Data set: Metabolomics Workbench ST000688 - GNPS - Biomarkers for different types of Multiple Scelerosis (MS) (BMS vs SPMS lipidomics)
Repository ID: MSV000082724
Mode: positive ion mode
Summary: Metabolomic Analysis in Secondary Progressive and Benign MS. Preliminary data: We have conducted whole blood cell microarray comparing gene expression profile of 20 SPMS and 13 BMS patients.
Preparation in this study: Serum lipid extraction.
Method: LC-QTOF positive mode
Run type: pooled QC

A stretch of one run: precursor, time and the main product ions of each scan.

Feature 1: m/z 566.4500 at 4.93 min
104.108 5
117.009 2
184.073 4
223.050 2
224.056 2
280.119 2
377.090 1
413.325 1
414.327 2
454.127 2
474.346 2
509.184 2
510.189 11
531.474 1
536.241 3
548.448 2
548.506 2
566.454 100

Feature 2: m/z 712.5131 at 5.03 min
59.063 4
59.071 2
74.099 1
88.112 4
88.125 1
119.090 1
184.072 6
322.237 1
550.532 2
590.861 2
652.446 3
652.966 1
653.466 11
710.203 1
712.505 100

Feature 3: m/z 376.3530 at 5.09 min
98.976 4
256.964 89
274.978 42
317.024 9
376.354 100

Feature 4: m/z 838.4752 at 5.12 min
604.328 2
637.478 4
655.488 12
697.524 4
698.525 4
778.488 7
779.481 24
780.547 4
808.975 1
820.576 3
822.508 4
835.761 2
838.479 100

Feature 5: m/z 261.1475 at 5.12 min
98.976 100
117.993 14
140.003 17
141.004 50
158.994 4
159.028 29
160.000 8
160.037 31

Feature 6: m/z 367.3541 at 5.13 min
59.057 6
69.077 12
81.071 6
88.077 9
88.114 100
89.115 35
95.088 5
199.967 7
284.294 10
285.298 31
293.283 5
301.143 8
317.319 8
317.334 5
349.349 17

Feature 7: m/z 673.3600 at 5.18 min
149.022 45
184.074 100
655.526 14
673.356 72

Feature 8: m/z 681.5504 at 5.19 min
468.474 3
474.467 3
492.480 1
498.485 20
509.184 2
565.242 2
621.307 6
622.477 35
681.550 100

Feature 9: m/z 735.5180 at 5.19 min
184.072 7
444.219 4
474.466 4
503.289 6
514.459 15
515.468 3
552.474 7
638.449 24
639.454 4
654.410 4
675.968 6
676.467 23
677.549 7
697.525 52
698.527 17
705.507 30
706.012 15
735.528 100

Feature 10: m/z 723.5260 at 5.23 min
184.073 5
540.474 77
664.466 100
697.524 5

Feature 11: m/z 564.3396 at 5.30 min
219.173 72
260.164 26
346.176 50
564.343 100

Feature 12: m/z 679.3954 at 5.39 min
59.062 5
184.073 100
185.077 21
621.345 8
679.401 59

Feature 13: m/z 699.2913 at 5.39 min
119.086 22
120.088 8
146.983 5
184.073 9
516.473 62
520.367 8
639.457 9
640.465 100
654.444 36

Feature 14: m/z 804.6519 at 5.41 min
104.107 3
184.073 29
185.076 3
413.268 3
414.269 3
621.485 7
723.536 3
724.541 3
745.480 8
786.641 2
787.505 1
804.662 100

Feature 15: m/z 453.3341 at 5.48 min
165.092 3
171.098 1
187.037 28
393.373 1
417.371 3
435.381 31
436.368 2
453.335 100

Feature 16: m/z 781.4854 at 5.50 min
184.073 100
185.076 20
186.077 6
540.475 7
598.488 8
640.500 14
664.468 12
722.486 13
723.542 33
779.047 4

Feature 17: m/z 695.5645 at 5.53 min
184.074 5
482.490 2
488.484 1
506.490 1
512.501 16
636.493 27
695.566 100

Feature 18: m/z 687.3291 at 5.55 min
149.021 39
184.074 100
392.283 65
645.322 33
670.409 76

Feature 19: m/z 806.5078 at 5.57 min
184.073 15
185.076 2
186.077 1
219.174 1
222.089 1
370.173 2
537.342 1
550.349 1
588.338 2
606.410 1
621.435 2
650.434 2
661.466 2
747.494 1
803.976 1
806.512 100

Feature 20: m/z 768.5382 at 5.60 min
162.955 1
184.073 19
185.076 3
186.077 2
198.094 1
262.050 1
310.308 1
627.535 2
709.421 7
709.488 2
709.536 1
711.541 3
749.553 2
750.553 1
760.536 2
764.291 1
768.543 100

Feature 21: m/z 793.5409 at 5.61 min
162.953 2
184.073 19
528.474 7
610.435 4
652.466 14
711.538 42
733.425 2
734.421 23
734.504 2
776.519 3
793.548 100

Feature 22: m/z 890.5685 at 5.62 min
203.143 7
219.174 63
327.287 9
613.518 100
618.446 5
808.508 14
819.565 6
819.594 4
828.492 6
830.454 5
831.519 5
849.449 5
873.552 22
890.560 60

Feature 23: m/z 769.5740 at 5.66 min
124.999 1
162.954 2
184.072 17
185.075 1
528.473 2
547.473 1
548.476 1
586.515 14
652.462 3
709.419 2
710.423 19
710.509 9
711.538 7
712.538 1
736.538 1
740.022 1
752.516 2
769.568 100

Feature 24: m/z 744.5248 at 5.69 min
146.985 7
184.073 100
185.076 21
186.077 7
547.472 7
548.467 9
553.472 7
554.489 7
558.489 14
561.497 14
569.459 8
682.478 25
684.481 12
685.494 28
693.446 13
736.543 61
737.552 25
742.171 12

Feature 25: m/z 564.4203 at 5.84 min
102.985 7
120.995 48
169.200 4
193.015 14
211.029 12
239.152 8
289.183 32
361.202 17
379.212 31
546.516 12
547.326 10
547.405 100

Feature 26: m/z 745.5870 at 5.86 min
184.073 100
185.075 6
542.490 48
666.483 21
725.552 6
743.163 6

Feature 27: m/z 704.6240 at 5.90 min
125.000 7
184.073 100
185.074 40
686.567 11
702.312 6

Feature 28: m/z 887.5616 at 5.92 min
184.072 33
185.077 4
341.305 13
627.535 100
703.578 5
704.577 36
887.566 32

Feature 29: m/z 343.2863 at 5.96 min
86.097 7
124.999 12
184.073 100
236.237 10
256.262 5
264.268 76
265.271 11
343.286 29

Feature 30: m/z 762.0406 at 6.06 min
184.073 43
444.215 3
478.330 5
500.313 3
502.328 10
521.528 3
573.486 5
577.516 2
579.488 8
599.501 6
621.487 24
621.927 3
703.471 17
703.491 2
708.471 4
719.463 5
732.507 2
762.044 100

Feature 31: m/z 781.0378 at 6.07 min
184.073 100
185.076 14

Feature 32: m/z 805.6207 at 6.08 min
146.981 10
184.073 39
600.506 16
621.483 20
622.488 86
745.477 11
746.481 100

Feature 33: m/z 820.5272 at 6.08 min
162.955 2
184.072 4
637.456 2
761.451 21
820.526 100

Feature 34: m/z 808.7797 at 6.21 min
125.000 6
184.073 100
185.076 45
186.078 21
805.973 9

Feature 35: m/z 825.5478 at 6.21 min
125.000 1
184.073 17
185.077 7
186.079 3
478.326 12
479.333 2
550.257 2
550.326 12
551.333 2
623.502 5
624.505 2
661.421 4
697.419 5
697.917 2
712.266 1
785.440 2
808.577 6
825.540 100

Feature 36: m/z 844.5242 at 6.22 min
86.098 1
162.956 1
184.072 2
661.456 2
773.584 2
785.449 21
844.524 100

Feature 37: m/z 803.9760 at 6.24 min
146.982 6
184.073 9
599.502 9
621.486 99
745.478 100

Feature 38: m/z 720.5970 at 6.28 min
184.073 100
185.076 12
186.077 9
720.596 69

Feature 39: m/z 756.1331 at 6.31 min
184.073 100
185.078 4

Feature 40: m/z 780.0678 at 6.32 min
146.981 12
184.073 18
575.500 22
597.484 81
721.476 100

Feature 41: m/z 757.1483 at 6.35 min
184.073 100
185.076 13

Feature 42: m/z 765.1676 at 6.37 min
184.073 9
579.531 10
580.537 50
623.503 7
624.506 100

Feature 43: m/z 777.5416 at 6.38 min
184.074 3
319.198 1
443.254 1
478.329 13
479.332 1
502.329 14
503.333 2
521.302 1
575.504 7
605.193 1
605.558 1
637.421 1
649.421 6
649.922 2
664.265 2
737.440 1
761.438 2
777.542 100

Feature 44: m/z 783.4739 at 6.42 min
125.000 5
184.074 100
185.077 35
781.049 7

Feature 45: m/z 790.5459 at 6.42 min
184.074 96
605.551 46
649.520 100

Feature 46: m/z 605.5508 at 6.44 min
117.010 11
347.178 3
575.305 42
605.548 100

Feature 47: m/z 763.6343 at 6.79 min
184.073 100
185.076 51
186.077 38
187.080 6
761.135 5

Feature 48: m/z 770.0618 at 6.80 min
184.073 100
185.076 9

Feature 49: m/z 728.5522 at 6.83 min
236.238 2
264.269 5
337.274 10
338.277 16
339.280 9
390.276 4
391.280 8
392.282 5
530.529 2
548.539 8
585.523 3
586.527 5
587.529 39
710.592 17
728.548 100

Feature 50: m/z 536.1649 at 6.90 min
147.066 16
149.045 7
221.084 8
223.064 5
265.020 5
281.051 98
299.062 33
326.965 17
341.016 12
344.976 5
415.037 34
503.107 40
519.137 35
536.166 100

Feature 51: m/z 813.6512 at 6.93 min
184.074 100
185.077 45
186.078 31
810.986 6

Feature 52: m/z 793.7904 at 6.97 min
184.073 94
185.076 13
604.537 5
651.538 6
652.537 100
653.543 10
734.529 6
787.602 12

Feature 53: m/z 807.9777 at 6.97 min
146.981 10
184.073 30
603.533 18
625.515 77
749.508 100

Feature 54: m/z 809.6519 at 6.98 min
184.073 45
626.519 8
750.511 10
809.643 100

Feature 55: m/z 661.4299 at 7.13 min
252.268 4
264.268 26
282.280 5
437.186 3
493.249 10
549.312 15
605.373 24
659.300 2
661.435 100

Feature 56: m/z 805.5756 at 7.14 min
86.097 2
184.072 9
185.075 2
198.088 1
502.330 4
504.341 1
506.360 6
592.539 2
603.531 2
622.483 4
622.565 1
663.442 2
664.623 1
734.606 3
746.477 3
746.508 4
746.542 3
805.570 100

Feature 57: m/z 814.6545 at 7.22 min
184.073 100
185.076 41
186.077 16
811.989 7

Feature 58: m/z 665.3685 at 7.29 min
159.080 10
215.143 23
241.062 7
259.072 8
271.204 8
279.113 9
297.124 10
305.034 7
315.135 8
335.176 8
361.097 11
493.190 12
511.200 24
549.252 29
567.263 100
605.315 100
623.327 37
665.372 39

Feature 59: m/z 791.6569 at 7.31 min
125.000 1
184.073 23
185.074 3
186.076 2
580.536 2
584.572 2
602.520 1
608.595 4
726.514 1
732.506 1
732.584 10
762.078 1
762.586 1
785.592 2
785.648 2
791.649 100

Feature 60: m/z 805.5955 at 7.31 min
184.073 15
185.076 3
507.355 1
579.537 2
580.538 2
581.537 2
600.504 1
622.486 3
622.530 2
643.607 2
663.433 1
664.573 8
746.479 4
746.539 1
747.615 1
776.092 1
794.606 2
805.585 100
